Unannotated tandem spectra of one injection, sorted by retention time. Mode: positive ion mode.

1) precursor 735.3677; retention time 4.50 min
strong (>30%): 133.086 155.103 177.119 307.176 339.121 365.139 403.971 438.664 441.253 525.201

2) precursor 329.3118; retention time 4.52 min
strong (>30%): 149.059 266.249
medium (5-30%): 105.034 130.084 147.114 148.109 209.163 267.247 286.286 293.209

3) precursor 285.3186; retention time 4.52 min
strong (>30%): 240.232
medium (5-30%): 135.117 177.125 183.172 200.147 231.012 241.236 246.060 246.100 247.243

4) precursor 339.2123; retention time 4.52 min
strong (>30%): 337.105
medium (5-30%): 149.064 169.092 206.123 251.132 276.956 289.178 301.215 319.148 337.194

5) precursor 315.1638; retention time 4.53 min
strong (>30%): 105.034 149.059
medium (5-30%): 106.041 129.055 150.062 157.081 263.060 263.092 279.186 295.036

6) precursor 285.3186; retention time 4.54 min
strong (>30%): 240.232
medium (5-30%): 241.235 242.238
weak (<5%): 95.084 170.081 182.082 239.086 239.902 249.182 283.158

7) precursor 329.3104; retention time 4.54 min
strong (>30%): 149.061
medium (5-30%): 105.034 123.079 127.107 135.089 149.086 175.041 274.065 293.203 322.692

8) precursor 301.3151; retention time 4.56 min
strong (>30%): 240.233
medium (5-30%): 113.058 241.236
weak (<5%): 179.112 254.241 261.107 283.188 292.141 296.195 299.179

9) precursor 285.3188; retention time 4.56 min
strong (>30%): 240.231
medium (5-30%): 106.085 113.060 134.003 177.006 200.122 229.103 241.233 249.182 260.111

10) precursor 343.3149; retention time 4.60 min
strong (>30%): 163.076 240.232
medium (5-30%): 105.034 241.235
weak (<5%): 146.110 151.110 164.077 191.077 242.236 324.223

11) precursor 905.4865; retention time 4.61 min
strong (>30%): 95.051 115.072 155.068 192.123 223.109 442.185 676.781 767.912 903.380 903.643

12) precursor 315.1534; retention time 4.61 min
strong (>30%): 105.034 149.060
medium (5-30%): 108.018 132.101 150.066 155.145 195.133 218.198 254.137 274.194

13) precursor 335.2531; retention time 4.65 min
strong (>30%): 149.059 150.064
medium (5-30%): 105.034 106.036 137.095 155.110 171.136 219.098 221.121 326.227

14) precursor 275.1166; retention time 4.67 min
strong (>30%): 123.117 133.102 153.049 153.090 213.135 221.189 233.081 237.187 253.010 273.100

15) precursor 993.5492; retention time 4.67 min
strong (>30%): 159.115 161.102 197.118 209.091 349.711 375.215 424.251 603.696 652.858 905.186

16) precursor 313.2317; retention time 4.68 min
strong (>30%): 105.033 149.059
medium (5-30%): 112.075 125.099 133.947 137.095 150.061 188.077 213.063 279.196

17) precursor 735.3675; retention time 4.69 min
strong (>30%): 105.029 365.134 368.972 423.239 428.509 448.256 497.225 524.231 527.025 697.351

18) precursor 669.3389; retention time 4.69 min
strong (>30%): 135.077 153.089 159.095 163.074 250.140 309.145 404.703 453.237 468.757 667.374

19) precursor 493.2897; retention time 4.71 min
strong (>30%): 119.087 151.078 161.095 255.111 284.089 362.239 365.159 386.240 473.253 476.208

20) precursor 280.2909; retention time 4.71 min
strong (>30%): 106.066 109.064 137.086 151.083 239.133 248.240 255.159 272.153 278.215 278.250

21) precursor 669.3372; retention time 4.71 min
strong (>30%): 131.084 134.088 193.122 251.124 316.292 354.086 356.184 479.289 666.342 667.347

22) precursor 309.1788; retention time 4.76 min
strong (>30%): 115.059 133.066 147.046 161.060 162.069 163.076 235.078 267.101 277.122 293.215

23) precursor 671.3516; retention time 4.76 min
strong (>30%): 651.305 669.271
medium (5-30%): 153.027 175.081 175.107 206.878 345.116 527.199 596.357 609.313

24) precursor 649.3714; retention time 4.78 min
strong (>30%): 111.044 155.070 217.108
medium (5-30%): 113.059 127.075 156.073 173.081 337.105 433.212 605.282

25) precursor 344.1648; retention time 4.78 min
strong (>30%): 105.032 155.072 163.076 251.080
medium (5-30%): 106.037 163.030 164.079 240.228 273.062 342.248

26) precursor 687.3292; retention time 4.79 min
strong (>30%): 105.033 133.089 240.108 240.235 251.144 281.031 413.223 484.299 520.691 684.443

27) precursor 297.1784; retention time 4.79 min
strong (>30%): 99.082 181.064 183.079 189.069 199.077 221.059 237.090 257.241 279.136 280.145

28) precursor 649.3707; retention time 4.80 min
strong (>30%): 111.044 155.071 335.219 337.105 338.106 605.286
medium (5-30%): 99.044 217.105 365.133 606.285

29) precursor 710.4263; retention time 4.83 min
strong (>30%): 365.136 366.137
medium (5-30%): 141.124 155.071 163.079 191.023 229.146 270.827 337.100 693.348

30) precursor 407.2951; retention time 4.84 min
strong (>30%): 109.066 121.039 135.114 195.122 269.180 287.150 327.172 389.243 390.242 405.207

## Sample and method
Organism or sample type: Homo sapiens
Mass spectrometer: maXis
Material: skin swab
Dataset: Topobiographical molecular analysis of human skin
